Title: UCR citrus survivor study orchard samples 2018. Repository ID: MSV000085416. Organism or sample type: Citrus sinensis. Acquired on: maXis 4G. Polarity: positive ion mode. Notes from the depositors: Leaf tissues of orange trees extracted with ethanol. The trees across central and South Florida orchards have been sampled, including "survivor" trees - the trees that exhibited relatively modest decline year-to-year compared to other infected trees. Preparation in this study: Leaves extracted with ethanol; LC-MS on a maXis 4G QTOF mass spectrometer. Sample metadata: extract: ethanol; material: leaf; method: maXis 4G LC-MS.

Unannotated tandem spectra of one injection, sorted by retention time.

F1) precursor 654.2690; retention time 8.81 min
654.2686 | 1.000
493.8201 | 0.955
166.0509 | 0.689
412.2513 | 0.667
310.1068 | 0.614
203.0712 | 0.472
121.0285 | 0.403
570.2160 | 0.338
338.1046 | 0.268
189.0536 | 0.246
187.0721 | 0.221
494.3206 | 0.217
281.0792 | 0.207
651.4939 | 0.207

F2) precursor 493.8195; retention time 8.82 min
493.8192 | 1.000
250.1586 | 0.349
252.1743 | 0.189
265.0837 | 0.136
267.1013 | 0.082
251.1643 | 0.081
310.1972 | 0.072
253.1805 | 0.067
161.1334 | 0.065
235.1285 | 0.063
251.0735 | 0.061
227.0668 | 0.053
266.0869 | 0.049
169.1254 | 0.046

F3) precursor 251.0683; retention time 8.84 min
251.0703 | 1.000
234.1313 | 0.769
235.1369 | 0.688
209.0674 | 0.375
196.1118 | 0.303
237.1043 | 0.262
240.1111 | 0.262
136.9318 | 0.253
191.0705 | 0.249
220.1110 | 0.249
218.9968 | 0.231
178.0763 | 0.226
228.0885 | 0.226
182.9773 | 0.222

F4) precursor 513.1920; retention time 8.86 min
513.1928 | 1.000
259.0432 | 0.267
411.1259 | 0.235
227.0711 | 0.155
245.0807 | 0.122
412.1264 | 0.078
260.0472 | 0.060
511.3214 | 0.050
510.3209 | 0.050
175.0381 | 0.050
226.0617 | 0.034
201.0548 | 0.031
349.0360 | 0.030
347.0366 | 0.026

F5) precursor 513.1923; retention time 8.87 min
513.1917 | 1.000
259.0429 | 0.334
411.1204 | 0.290
227.0692 | 0.175
245.0805 | 0.130
510.3235 | 0.104
412.1287 | 0.077
175.0384 | 0.074
225.0526 | 0.042
260.0452 | 0.042
169.1254 | 0.040
85.0646 | 0.037
226.0618 | 0.034
180.0655 | 0.033

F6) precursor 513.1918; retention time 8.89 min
513.1915 | 1.000
411.1237 | 0.211
510.3212 | 0.198
259.0426 | 0.194
227.0704 | 0.117
511.3259 | 0.115
245.0812 | 0.082
169.1231 | 0.058
85.0642 | 0.047
412.1253 | 0.045
285.1138 | 0.032
175.0393 | 0.031
260.0454 | 0.026
246.0831 | 0.026

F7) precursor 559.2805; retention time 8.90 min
356.1501 | 1.000
134.0598 | 0.794
161.1336 | 0.511
559.2803 | 0.325
357.1506 | 0.278
218.1198 | 0.254
204.1377 | 0.240
152.0698 | 0.218
162.1371 | 0.107
358.1532 | 0.094
121.0263 | 0.092
521.2571 | 0.088
116.0500 | 0.079
265.0836 | 0.073

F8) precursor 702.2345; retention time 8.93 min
702.2360 | 1.000
674.2393 | 0.265
229.0863 | 0.203
267.0651 | 0.171
189.0540 | 0.158
675.2440 | 0.124
554.1805 | 0.115
379.2626 | 0.091
498.1230 | 0.090
700.4414 | 0.089
699.4218 | 0.087
243.1055 | 0.080
121.0275 | 0.073
482.1156 | 0.072

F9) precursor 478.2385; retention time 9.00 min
169.1228 | 1.000
250.1613 | 0.670
223.0646 | 0.595
251.0703 | 0.452
297.0808 | 0.374
225.0430 | 0.352
85.0643 | 0.286
299.0665 | 0.242
478.2383 | 0.240
281.0520 | 0.208
167.0545 | 0.208
121.0270 | 0.206
251.1627 | 0.206
207.0332 | 0.174

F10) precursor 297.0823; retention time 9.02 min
281.0480 | 1.000
213.0560 | 0.807
229.0840 | 0.687
256.2674 | 0.681
283.0342 | 0.608
185.0620 | 0.590
175.0363 | 0.494
265.0265 | 0.422
267.0025 | 0.422
273.0793 | 0.410
297.0792 | 0.392
274.1162 | 0.349
207.0315 | 0.343
201.0549 | 0.331

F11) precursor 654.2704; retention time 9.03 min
654.2692 | 1.000
338.1032 | 0.460
310.1068 | 0.457
570.2127 | 0.174
121.0281 | 0.136
311.1087 | 0.075
281.0781 | 0.063
189.0549 | 0.062
280.0595 | 0.062
339.1054 | 0.061
571.2117 | 0.050
461.2272 | 0.049
554.2143 | 0.048
203.0706 | 0.037

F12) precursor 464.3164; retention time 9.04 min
339.2904 | 1.000
183.0423 | 0.917
464.3195 | 0.332
223.0632 | 0.314
299.0650 | 0.281
155.0098 | 0.239
178.0500 | 0.221
225.0442 | 0.214
447.2870 | 0.188
281.0484 | 0.167
98.9840 | 0.147
207.0329 | 0.146
340.2969 | 0.133
127.0161 | 0.124

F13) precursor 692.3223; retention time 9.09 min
288.0869 | 1.000
450.2286 | 0.131
289.0916 | 0.119
354.1312 | 0.097
273.0637 | 0.096
692.3203 | 0.067
451.2354 | 0.065
287.0815 | 0.064
339.1129 | 0.054
286.0717 | 0.050
257.1542 | 0.043

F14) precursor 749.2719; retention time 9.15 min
749.2721 | 1.000
507.1773 | 0.997
508.1827 | 0.262
509.1788 | 0.067
229.0865 | 0.050
265.0857 | 0.043

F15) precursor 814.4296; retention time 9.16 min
434.2306 | 1.000
366.1676 | 0.425
435.2340 | 0.269
403.1888 | 0.132
242.1183 | 0.122
186.0546 | 0.107
264.0995 | 0.084
367.1719 | 0.081
146.0596 | 0.074
335.1259 | 0.065
436.2349 | 0.045
174.0544 | 0.041

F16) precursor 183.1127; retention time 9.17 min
183.1117 | 1.000
151.0842 | 0.127
140.0584 | 0.087
160.0363 | 0.057
153.0642 | 0.054
169.0623 | 0.053
119.0627 | 0.042
141.0231 | 0.041
156.2020 | 0.040
125.0743 | 0.036
113.9645 | 0.034
126.9681 | 0.034
159.0347 | 0.034
166.0666 | 0.034

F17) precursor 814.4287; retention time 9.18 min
434.2306 | 1.000
366.1689 | 0.480
435.2342 | 0.262
403.1882 | 0.138
242.1176 | 0.126
186.0551 | 0.113
264.1002 | 0.093
367.1728 | 0.088
335.1278 | 0.086
146.0600 | 0.071
313.1448 | 0.069
404.1946 | 0.062
436.2372 | 0.047
174.0551 | 0.046

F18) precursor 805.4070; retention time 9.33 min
423.3240 | 1.000
265.0833 | 0.776
425.2074 | 0.523
424.3298 | 0.312
403.1888 | 0.196
426.2121 | 0.138
266.0877 | 0.125
425.3275 | 0.112
335.1208 | 0.108
313.1427 | 0.085
334.1165 | 0.078
381.2058 | 0.076
257.0805 | 0.064
404.1942 | 0.057

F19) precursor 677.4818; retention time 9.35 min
677.4807 | 1.000
435.2181 | 0.090
500.8260 | 0.080
189.0555 | 0.040
675.2946 | 0.039
675.3282 | 0.037
257.0791 | 0.035
501.3380 | 0.034
338.0977 | 0.032
313.1476 | 0.028
258.0802 | 0.026
267.1041 | 0.024
266.1560 | 0.023
243.1012 | 0.023

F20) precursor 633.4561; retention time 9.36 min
633.4550 | 1.000
403.1886 | 0.469
335.1252 | 0.170
334.1197 | 0.159
404.1913 | 0.110
595.4068 | 0.041
251.0677 | 0.032
161.1307 | 0.023
336.1293 | 0.023
631.3305 | 0.022
121.0273 | 0.020

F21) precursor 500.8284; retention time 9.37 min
498.3960 | 1.000
500.8286 | 0.461
161.1343 | 0.093
173.1333 | 0.056
109.0997 | 0.043
85.0649 | 0.042
133.1008 | 0.041
337.2875 | 0.040

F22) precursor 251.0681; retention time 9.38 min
196.1136 | 1.000
181.0905 | 0.400
180.0793 | 0.228
194.0950 | 0.228
234.1306 | 0.182
220.1168 | 0.139
168.0826 | 0.113
184.1087 | 0.109
222.1334 | 0.101
182.0872 | 0.093
235.1302 | 0.084
179.0738 | 0.080
241.0963 | 0.077
212.0718 | 0.073

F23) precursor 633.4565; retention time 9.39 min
403.1894 | 1.000
633.4558 | 0.728
404.1913 | 0.250
334.1183 | 0.180
335.1260 | 0.161
243.1014 | 0.076
121.0286 | 0.074
631.2665 | 0.072
161.1382 | 0.055
595.3875 | 0.052
189.0521 | 0.040

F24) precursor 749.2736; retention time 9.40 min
749.2741 | 1.000
507.1781 | 0.800
265.0836 | 0.662
508.1827 | 0.245
266.0880 | 0.076
281.0687 | 0.063
354.1342 | 0.057
509.1814 | 0.040
296.0938 | 0.032

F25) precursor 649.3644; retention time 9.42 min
254.1185 | 1.000
105.0333 | 0.314
255.1204 | 0.180
338.1011 | 0.150
310.1082 | 0.073
396.2539 | 0.056
340.1180 | 0.049
339.1046 | 0.049
649.3667 | 0.049

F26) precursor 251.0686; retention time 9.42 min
196.1137 | 1.000
251.0666 | 0.556
181.0843 | 0.393
180.0806 | 0.242
234.1325 | 0.140
105.0722 | 0.138
215.1227 | 0.138
196.0686 | 0.133
235.1393 | 0.128
168.0760 | 0.112
235.0942 | 0.110
125.1026 | 0.107
173.9485 | 0.107
207.1022 | 0.105

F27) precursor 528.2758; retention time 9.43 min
218.1182 | 1.000
134.0600 | 0.920
121.0290 | 0.213
369.1320 | 0.140
219.1230 | 0.133
354.1346 | 0.132
135.0634 | 0.073
303.2347 | 0.060
528.2691 | 0.056
311.1656 | 0.052

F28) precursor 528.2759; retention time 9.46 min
369.1321 | 1.000
218.1190 | 0.884
134.0594 | 0.878
121.0287 | 0.226
354.1365 | 0.202
335.1308 | 0.184
219.1220 | 0.139
370.1385 | 0.135
251.0660 | 0.101
135.0628 | 0.086
303.2314 | 0.083
311.1659 | 0.068
324.0852 | 0.057
337.2002 | 0.056

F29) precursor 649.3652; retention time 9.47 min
254.1185 | 1.000
647.2640 | 0.236
105.0336 | 0.198
255.1215 | 0.188
403.1887 | 0.093
396.2544 | 0.049
649.3640 | 0.047

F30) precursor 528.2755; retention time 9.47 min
134.0603 | 1.000
218.1192 | 0.709
369.1337 | 0.318
354.1367 | 0.215
219.1209 | 0.143
121.0293 | 0.135
335.1261 | 0.124
135.0649 | 0.094
370.1334 | 0.082
528.2725 | 0.053
251.0690 | 0.052
116.0502 | 0.050
336.1285 | 0.049
194.0908 | 0.043

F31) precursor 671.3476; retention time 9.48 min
671.3475 | 1.000
668.2892 | 0.218
281.0789 | 0.207
346.2466 | 0.190
267.0650 | 0.170
277.1048 | 0.166
425.1497 | 0.156
276.0992 | 0.150
121.0288 | 0.132
509.2093 | 0.132
265.0856 | 0.130
256.0984 | 0.126
510.2096 | 0.122
427.2266 | 0.112

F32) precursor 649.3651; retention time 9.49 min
254.1190 | 1.000
105.0338 | 0.368
255.1208 | 0.229
647.2635 | 0.106
403.1901 | 0.087
649.3646 | 0.055
106.0378 | 0.043

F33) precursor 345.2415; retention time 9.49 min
345.2444 | 1.000
81.0314 | 0.603
243.1745 | 0.506
125.0576 | 0.360
175.1479 | 0.155
183.1145 | 0.155
243.0995 | 0.155
163.1389 | 0.143
229.0816 | 0.127
143.0656 | 0.118
116.0716 | 0.111
175.1181 | 0.106
201.0480 | 0.106
262.1934 | 0.102

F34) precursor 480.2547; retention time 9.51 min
252.1762 | 1.000
251.0681 | 0.678
196.1128 | 0.407
424.1897 | 0.390
253.1784 | 0.269
480.2543 | 0.258
194.0445 | 0.150
181.0914 | 0.119
213.0521 | 0.114
478.2953 | 0.104
269.0787 | 0.098
189.0537 | 0.090
208.1106 | 0.090
149.0213 | 0.081

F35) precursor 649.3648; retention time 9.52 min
254.1185 | 1.000
105.0333 | 0.235
255.1218 | 0.189
396.2545 | 0.044

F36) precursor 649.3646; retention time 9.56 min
254.1180 | 1.000
105.0337 | 0.267
255.1188 | 0.155
338.1019 | 0.061
396.2511 | 0.054
310.1073 | 0.048

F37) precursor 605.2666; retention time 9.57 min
338.1038 | 1.000
605.2656 | 0.804
310.1055 | 0.500
587.2560 | 0.265
345.2399 | 0.198
313.1404 | 0.183
339.1109 | 0.140
213.0556 | 0.135
250.1608 | 0.123
340.1155 | 0.123
243.1720 | 0.107
588.2482 | 0.092
121.0285 | 0.091
311.1115 | 0.087

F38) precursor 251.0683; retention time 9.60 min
251.0669 | 1.000
234.1285 | 0.336
235.1362 | 0.312
195.0633 | 0.182
210.1312 | 0.169
220.1141 | 0.159
195.0995 | 0.156
184.1078 | 0.148
221.1141 | 0.146
154.0644 | 0.112
201.1340 | 0.109
207.1093 | 0.109
147.1180 | 0.089
149.0075 | 0.086

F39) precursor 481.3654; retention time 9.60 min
481.3669 | 1.000
479.3503 | 0.604
251.0684 | 0.310
465.3015 | 0.195
245.1170 | 0.182
177.0527 | 0.089
194.0435 | 0.085
189.0556 | 0.082
252.0708 | 0.063
213.0556 | 0.044
178.0530 | 0.043
161.1341 | 0.042
318.1722 | 0.039
397.3127 | 0.036

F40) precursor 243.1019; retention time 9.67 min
243.1034 | 1.000
189.0544 | 0.704
131.0493 | 0.294
201.0547 | 0.272
173.0601 | 0.186
187.0392 | 0.179
175.0394 | 0.170
159.0430 | 0.128
240.1053 | 0.090
190.0605 | 0.089
128.0612 | 0.076
161.0578 | 0.065
177.0537 | 0.065
213.0558 | 0.059

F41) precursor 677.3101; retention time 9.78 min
677.3093 | 1.000
435.2144 | 0.368
367.1516 | 0.264
487.2074 | 0.100
436.2180 | 0.099
265.0826 | 0.091
675.2917 | 0.079
433.2032 | 0.058
189.0548 | 0.056
161.1340 | 0.049
443.2343 | 0.042
121.0277 | 0.041
554.5217 | 0.041
367.1050 | 0.038

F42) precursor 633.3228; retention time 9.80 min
255.1022 | 1.000
189.0551 | 0.780
269.1185 | 0.609
163.1481 | 0.443
229.0870 | 0.439
405.2435 | 0.425
243.1027 | 0.344
281.1186 | 0.223
203.0702 | 0.212
256.1078 | 0.188
190.0587 | 0.128
230.0898 | 0.128
406.2499 | 0.117
270.1218 | 0.103

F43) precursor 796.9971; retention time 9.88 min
594.3764 | 1.000
594.8799 | 0.700
595.3809 | 0.288
595.8829 | 0.067
391.2309 | 0.055
338.1019 | 0.044
596.3724 | 0.042

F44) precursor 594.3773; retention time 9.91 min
594.3771 | 1.000
580.3820 | 0.046
467.2941 | 0.036
354.2112 | 0.035
523.8379 | 0.029
580.8812 | 0.027
524.3441 | 0.024
585.3759 | 0.023
581.3849 | 0.021
415.7450 | 0.019
467.7961 | 0.019
411.2561 | 0.018
410.7537 | 0.016
307.1773 | 0.015

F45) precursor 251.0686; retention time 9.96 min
251.0706 | 1.000
240.1141 | 0.177
168.0507 | 0.115
195.0286 | 0.095
116.9827 | 0.091
179.0553 | 0.084
177.0542 | 0.081
249.0802 | 0.081
122.9742 | 0.079
209.1333 | 0.074
95.0920 | 0.067
244.9186 | 0.064
119.0855 | 0.031

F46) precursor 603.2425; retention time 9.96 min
603.2441 | 1.000
227.0323 | 0.389
345.2408 | 0.154
533.2605 | 0.085
265.0855 | 0.081
297.0714 | 0.064
228.0337 | 0.058
473.2360 | 0.052
601.4138 | 0.047
474.2451 | 0.045
515.2579 | 0.045
125.0576 | 0.044
601.3359 | 0.044
487.2421 | 0.044

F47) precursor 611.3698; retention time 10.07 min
611.3691 | 1.000
608.2980 | 0.220
609.3044 | 0.063
484.7928 | 0.049
462.2354 | 0.041
597.3723 | 0.041
396.2583 | 0.035
609.4515 | 0.031
461.2349 | 0.031
354.2092 | 0.029
166.0535 | 0.029
306.6750 | 0.029
334.1431 | 0.028
411.2546 | 0.028

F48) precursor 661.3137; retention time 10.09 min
661.3143 | 1.000
419.2206 | 0.444
351.1568 | 0.195
420.2231 | 0.125
265.0851 | 0.067
352.1604 | 0.035
421.2260 | 0.020

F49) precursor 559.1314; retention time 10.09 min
559.1320 | 1.000
288.0317 | 0.080
556.2809 | 0.047
373.0963 | 0.038
557.2822 | 0.036
225.0603 | 0.025
223.0668 | 0.021
371.1078 | 0.020
358.0712 | 0.017
357.0652 | 0.016
299.0614 | 0.016
121.0998 | 0.016
224.0652 | 0.015
374.1019 | 0.014

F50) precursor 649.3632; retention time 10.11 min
254.1178 | 1.000
105.0333 | 0.306
255.1211 | 0.228

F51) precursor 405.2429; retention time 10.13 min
405.2427 | 1.000
243.1019 | 0.664
189.0534 | 0.181
244.1056 | 0.137
403.2265 | 0.121
245.1143 | 0.096
201.0550 | 0.071
403.1900 | 0.068
131.0489 | 0.054
175.0394 | 0.045
161.1323 | 0.043
255.1020 | 0.043
187.0397 | 0.042
339.2249 | 0.039

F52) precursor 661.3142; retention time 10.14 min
661.3170 | 1.000
419.2206 | 0.872
351.1574 | 0.429
420.2259 | 0.270
265.0829 | 0.122
259.0983 | 0.113
352.1613 | 0.096
417.2029 | 0.088
205.0499 | 0.045
229.0860 | 0.042
286.0739 | 0.036

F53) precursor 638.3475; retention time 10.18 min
243.1019 | 1.000
396.2536 | 0.343
166.0486 | 0.193
244.1030 | 0.179
203.0714 | 0.152
121.0294 | 0.123
161.1333 | 0.104
175.0404 | 0.097
189.0554 | 0.081
397.2571 | 0.073
245.0791 | 0.058
201.0565 | 0.051
234.1123 | 0.048
218.1301 | 0.045

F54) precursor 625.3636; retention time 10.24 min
499.1770 | 1.000
625.3644 | 0.655
257.0788 | 0.550
443.1170 | 0.353
500.1773 | 0.333
189.0520 | 0.261
313.1471 | 0.253
267.0650 | 0.219
253.0876 | 0.218
381.2990 | 0.151
309.1506 | 0.149
251.0672 | 0.146
203.1077 | 0.134
567.2370 | 0.131

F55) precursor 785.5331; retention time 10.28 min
427.2280 | 1.000
428.2283 | 0.294
265.0841 | 0.219
381.2944 | 0.102

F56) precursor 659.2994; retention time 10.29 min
659.2974 | 1.000
417.2054 | 0.762
418.2057 | 0.251
265.0847 | 0.114
596.1622 | 0.111
189.0537 | 0.102
428.2308 | 0.093
403.1910 | 0.057
657.4072 | 0.052
161.1307 | 0.051
201.0206 | 0.048
419.2108 | 0.048
597.1641 | 0.046
81.0287 | 0.043

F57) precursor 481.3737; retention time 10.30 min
481.3732 | 1.000
251.0682 | 0.147
479.3516 | 0.143
269.0789 | 0.068
252.0697 | 0.043
189.0543 | 0.027
131.0467 | 0.026
257.1149 | 0.025
243.1167 | 0.021
145.1084 | 0.020
479.2725 | 0.020
464.3568 | 0.017
423.3844 | 0.014
479.3051 | 0.014

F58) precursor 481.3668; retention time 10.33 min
481.3646 | 1.000
251.0682 | 0.573
479.3501 | 0.297
252.0772 | 0.078
189.0539 | 0.064
147.1154 | 0.052
269.0779 | 0.044
81.0720 | 0.043
199.0827 | 0.041
134.0578 | 0.041
214.0621 | 0.037
199.0374 | 0.036
279.1571 | 0.036
309.1458 | 0.035

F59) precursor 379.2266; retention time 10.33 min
313.1417 | 1.000
121.0273 | 0.626
257.0811 | 0.332
311.1632 | 0.152
325.1428 | 0.138
314.1527 | 0.105
122.0306 | 0.099
215.0688 | 0.095
215.0322 | 0.091
175.0398 | 0.089
225.0907 | 0.078
217.0497 | 0.072
229.0479 | 0.072
229.0807 | 0.065

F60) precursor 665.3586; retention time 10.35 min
254.1179 | 1.000
507.1771 | 0.548
105.0324 | 0.268
255.1210 | 0.235
508.1808 | 0.155
265.0824 | 0.151
594.1686 | 0.116
662.3119 | 0.092
345.2403 | 0.080
662.4832 | 0.055
663.3201 | 0.051
405.2410 | 0.043
665.3683 | 0.042
500.1647 | 0.042

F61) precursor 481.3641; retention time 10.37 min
481.3640 | 1.000
251.0662 | 0.275
479.3531 | 0.128
269.0755 | 0.069
203.0701 | 0.068
252.0693 | 0.062
261.1852 | 0.059
189.0548 | 0.056
173.0685 | 0.027
159.0412 | 0.021
297.6992 | 0.021
229.0917 | 0.020
185.0571 | 0.019
463.3576 | 0.019

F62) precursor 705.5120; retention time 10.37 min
705.5098 | 1.000
326.1109 | 0.035
281.0757 | 0.035
703.3856 | 0.034
257.0818 | 0.032
703.5031 | 0.030
637.3970 | 0.028
259.1003 | 0.027
185.1009 | 0.026
703.5533 | 0.026
702.4667 | 0.025
155.0590 | 0.025
184.0751 | 0.025
405.2356 | 0.024

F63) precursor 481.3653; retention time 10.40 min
481.3672 | 1.000
251.0677 | 0.359
479.3528 | 0.336
189.0548 | 0.189
269.0778 | 0.151
261.1826 | 0.134
252.0719 | 0.101
203.0672 | 0.078
95.0846 | 0.054
266.0705 | 0.053
149.1311 | 0.048
193.1034 | 0.047
229.0895 | 0.044
302.0257 | 0.044

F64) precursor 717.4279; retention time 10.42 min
254.1189 | 1.000
105.0332 | 0.294
255.1228 | 0.141
257.0799 | 0.096
121.0290 | 0.077
464.3142 | 0.071
715.3905 | 0.071
698.3516 | 0.066
714.3311 | 0.063
215.0721 | 0.061
313.1408 | 0.061
396.2471 | 0.049
106.0327 | 0.049
245.0792 | 0.044

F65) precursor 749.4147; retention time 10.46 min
254.1184 | 1.000
105.0331 | 0.355
255.1213 | 0.162
496.3037 | 0.061
749.4194 | 0.050

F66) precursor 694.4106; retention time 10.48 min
496.3060 | 1.000
497.3138 | 0.328
166.0497 | 0.235
396.2494 | 0.217
199.1124 | 0.136
169.1220 | 0.096
691.5269 | 0.095
465.3755 | 0.090
463.3586 | 0.087
85.0659 | 0.085
121.0269 | 0.083
161.1294 | 0.081
157.0655 | 0.077
692.5469 | 0.073

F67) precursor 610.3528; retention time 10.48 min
412.2522 | 1.000
199.1105 | 0.555
182.0459 | 0.530
413.2498 | 0.273
157.0665 | 0.251
189.0547 | 0.235
610.3472 | 0.192
161.1309 | 0.181
200.1176 | 0.167
137.0227 | 0.135
171.0810 | 0.124
607.2759 | 0.115
129.0678 | 0.112
133.1023 | 0.107

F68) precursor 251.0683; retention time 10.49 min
251.0689 | 1.000
105.0349 | 0.180
155.9728 | 0.152
157.0986 | 0.127
249.1446 | 0.112
137.0996 | 0.100
210.0651 | 0.100
107.0824 | 0.095
191.0703 | 0.092
193.0814 | 0.092
231.0705 | 0.087
133.0986 | 0.082
196.1103 | 0.082
195.0653 | 0.077

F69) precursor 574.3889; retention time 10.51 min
396.2534 | 1.000
166.0498 | 0.425
574.3867 | 0.308
121.0286 | 0.300
397.2570 | 0.282
345.2391 | 0.205
328.1917 | 0.132
150.0555 | 0.099
556.3819 | 0.092
161.1306 | 0.087
572.3759 | 0.086
243.1712 | 0.063
167.0533 | 0.056
81.0323 | 0.050

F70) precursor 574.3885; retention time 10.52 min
396.2538 | 1.000
166.0494 | 0.653
574.3902 | 0.444
397.2574 | 0.400
121.0282 | 0.345
345.2415 | 0.283
572.3732 | 0.119
161.1310 | 0.115
328.1937 | 0.111
556.3766 | 0.108
163.1469 | 0.082
243.1725 | 0.073
150.0537 | 0.070
167.0534 | 0.062

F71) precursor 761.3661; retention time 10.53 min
761.3701 | 1.000
519.2690 | 0.785
520.2739 | 0.305
133.1001 | 0.110
351.1605 | 0.096
277.1874 | 0.091
417.2130 | 0.088
166.0509 | 0.086
759.4839 | 0.084
521.2780 | 0.083
95.0846 | 0.082
265.0844 | 0.082
161.1327 | 0.076
589.4312 | 0.072

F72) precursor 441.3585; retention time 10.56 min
441.3579 | 1.000
439.2486 | 0.644
439.3623 | 0.061
147.1166 | 0.060
203.1828 | 0.047
425.3774 | 0.038
285.2564 | 0.035
229.0880 | 0.034
407.3677 | 0.033
191.1761 | 0.030
139.1491 | 0.026
149.1317 | 0.026
177.1645 | 0.026

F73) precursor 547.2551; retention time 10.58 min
273.0593 | 1.000
274.0605 | 0.161
258.0344 | 0.126
211.0740 | 0.070
544.2838 | 0.061
275.0576 | 0.055
230.0391 | 0.054
214.0428 | 0.050
259.0366 | 0.049
134.0616 | 0.044
183.0823 | 0.043
218.1197 | 0.041

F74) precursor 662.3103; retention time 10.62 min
662.3102 | 1.000
500.1657 | 0.698
501.1714 | 0.249
228.1342 | 0.175
432.1077 | 0.144
256.0937 | 0.130
121.0284 | 0.111
188.0330 | 0.094
212.0067 | 0.076
184.0139 | 0.067
416.1081 | 0.063
198.9993 | 0.059
251.0666 | 0.050
507.1801 | 0.048

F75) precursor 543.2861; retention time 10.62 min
543.2859 | 1.000
134.0603 | 0.726
273.0556 | 0.474
187.0747 | 0.391
218.1184 | 0.158
152.0706 | 0.145
541.3106 | 0.103
540.5325 | 0.069
219.1212 | 0.066
214.0451 | 0.056
282.0800 | 0.051
311.2921 | 0.050
155.0861 | 0.048
188.0740 | 0.048

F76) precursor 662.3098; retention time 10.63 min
662.3099 | 1.000
500.1706 | 0.557
501.1725 | 0.212
228.1353 | 0.174
432.1057 | 0.154
121.0276 | 0.087
212.0080 | 0.081
256.0938 | 0.080
188.0331 | 0.068
265.0861 | 0.068
433.1053 | 0.061
502.1727 | 0.060
416.1111 | 0.055
251.0702 | 0.053

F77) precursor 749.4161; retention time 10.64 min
254.1186 | 1.000
255.1207 | 0.214
105.0341 | 0.144
747.4766 | 0.096
496.3080 | 0.067
749.4184 | 0.058

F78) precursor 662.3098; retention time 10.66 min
662.3102 | 1.000
500.1703 | 0.585
501.1741 | 0.169
228.1418 | 0.138
432.1104 | 0.122
256.0938 | 0.110
484.1697 | 0.093
212.0111 | 0.083
188.0318 | 0.069
121.0263 | 0.068
416.1168 | 0.068
265.0865 | 0.055
243.0993 | 0.053
285.0789 | 0.050

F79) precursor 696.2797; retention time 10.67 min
696.2803 | 1.000
496.3076 | 0.663
284.0549 | 0.398
199.1120 | 0.303
339.1102 | 0.279
169.1214 | 0.267
324.0852 | 0.258
322.1071 | 0.229
497.3094 | 0.191
298.0713 | 0.144
560.1562 | 0.129
157.0650 | 0.116
396.2502 | 0.109
441.3758 | 0.105

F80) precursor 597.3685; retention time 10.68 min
597.3666 | 1.000
172.0729 | 0.182
149.1320 | 0.176
157.0645 | 0.166
121.0292 | 0.143
594.3577 | 0.135
161.1384 | 0.133
434.2041 | 0.133
594.3167 | 0.133
161.0716 | 0.127
595.3909 | 0.120
419.2176 | 0.118
273.0648 | 0.108
311.2970 | 0.106

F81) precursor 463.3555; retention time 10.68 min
105.0704 | 1.000
189.0544 | 0.836
445.3723 | 0.836
123.1166 | 0.694
273.0608 | 0.643
145.1015 | 0.633
340.1107 | 0.602
428.3563 | 0.592
442.3702 | 0.581
191.0005 | 0.561
302.1030 | 0.531
427.3705 | 0.531
434.1907 | 0.531
426.3962 | 0.510

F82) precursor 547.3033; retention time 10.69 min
547.3034 | 1.000
385.1609 | 0.552
273.0587 | 0.278
545.3047 | 0.192
229.0813 | 0.120
386.1656 | 0.115
281.0763 | 0.107
492.2512 | 0.086
544.3782 | 0.086
233.1174 | 0.084
323.1807 | 0.084
319.2242 | 0.081
266.0551 | 0.080
166.1027 | 0.076

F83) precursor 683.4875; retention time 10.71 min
683.4933 | 1.000
581.4226 | 0.932
381.2118 | 0.331
257.0822 | 0.217
479.3501 | 0.166
320.0937 | 0.140
582.4337 | 0.132
668.5181 | 0.128
368.1437 | 0.125
302.1012 | 0.122
369.1492 | 0.113
262.2545 | 0.103
334.0724 | 0.099
163.1455 | 0.098

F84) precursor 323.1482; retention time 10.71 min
323.1481 | 1.000
161.1323 | 0.134
239.0702 | 0.131
281.0751 | 0.129
183.0768 | 0.115
229.0912 | 0.107
241.0516 | 0.089
294.0739 | 0.086
258.1743 | 0.076
297.1095 | 0.073
133.1020 | 0.071
311.1302 | 0.068
252.1199 | 0.066
195.1061 | 0.065

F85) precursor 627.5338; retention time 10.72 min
627.5350 | 1.000
115.0875 | 0.552
396.2530 | 0.259
420.2506 | 0.214
624.3678 | 0.202
369.3119 | 0.160
189.0550 | 0.146
351.2984 | 0.130
133.1035 | 0.116
242.1011 | 0.116
625.4094 | 0.116
609.4619 | 0.105
625.3733 | 0.097
233.1095 | 0.094

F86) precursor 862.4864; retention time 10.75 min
166.0491 | 1.000
862.4856 | 0.812
396.2507 | 0.761
121.0319 | 0.290
150.0541 | 0.232
397.2591 | 0.199
328.1912 | 0.156
167.0505 | 0.105
563.4235 | 0.090
459.2200 | 0.083
161.1303 | 0.079
115.0737 | 0.075
234.1142 | 0.070
107.0860 | 0.067

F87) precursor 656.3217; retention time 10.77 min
412.2492 | 1.000
182.0450 | 0.928
203.0714 | 0.703
656.3197 | 0.622
175.0395 | 0.196
206.1552 | 0.195
413.2514 | 0.177
183.0488 | 0.155
166.0499 | 0.150
250.1084 | 0.139
493.1643 | 0.125
137.0217 | 0.115
149.0228 | 0.105
187.0365 | 0.094

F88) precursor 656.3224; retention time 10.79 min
412.2517 | 1.000
182.0442 | 0.982
203.0695 | 0.815
656.3200 | 0.772
493.1617 | 0.304
137.0229 | 0.286
413.2474 | 0.249
175.0379 | 0.228
166.0490 | 0.200
121.0275 | 0.187
654.3112 | 0.133
250.1037 | 0.131
151.1063 | 0.112
653.3071 | 0.112

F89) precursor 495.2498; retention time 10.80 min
495.2519 | 1.000
335.1248 | 0.572
336.1268 | 0.178
265.0874 | 0.107
493.3587 | 0.072
337.1342 | 0.048
267.0968 | 0.037
205.0856 | 0.033
338.1015 | 0.030
493.3119 | 0.030
121.0290 | 0.029
173.1340 | 0.028
310.1095 | 0.024

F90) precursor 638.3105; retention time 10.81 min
638.3098 | 1.000
394.2373 | 0.724
232.0967 | 0.640
203.0702 | 0.559
559.2720 | 0.366
619.2913 | 0.340
395.2430 | 0.236
121.0279 | 0.175
187.0760 | 0.174
560.2681 | 0.166
175.0394 | 0.150
620.2910 | 0.132
233.1002 | 0.096
204.0767 | 0.087

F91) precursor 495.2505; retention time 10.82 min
495.2504 | 1.000
335.1265 | 0.344
265.0825 | 0.163
336.1318 | 0.089
267.1033 | 0.054
251.0652 | 0.048
493.3436 | 0.047
237.1100 | 0.029
255.1102 | 0.028
493.1933 | 0.025
480.1546 | 0.021
228.0749 | 0.021
271.0747 | 0.020
361.2132 | 0.019
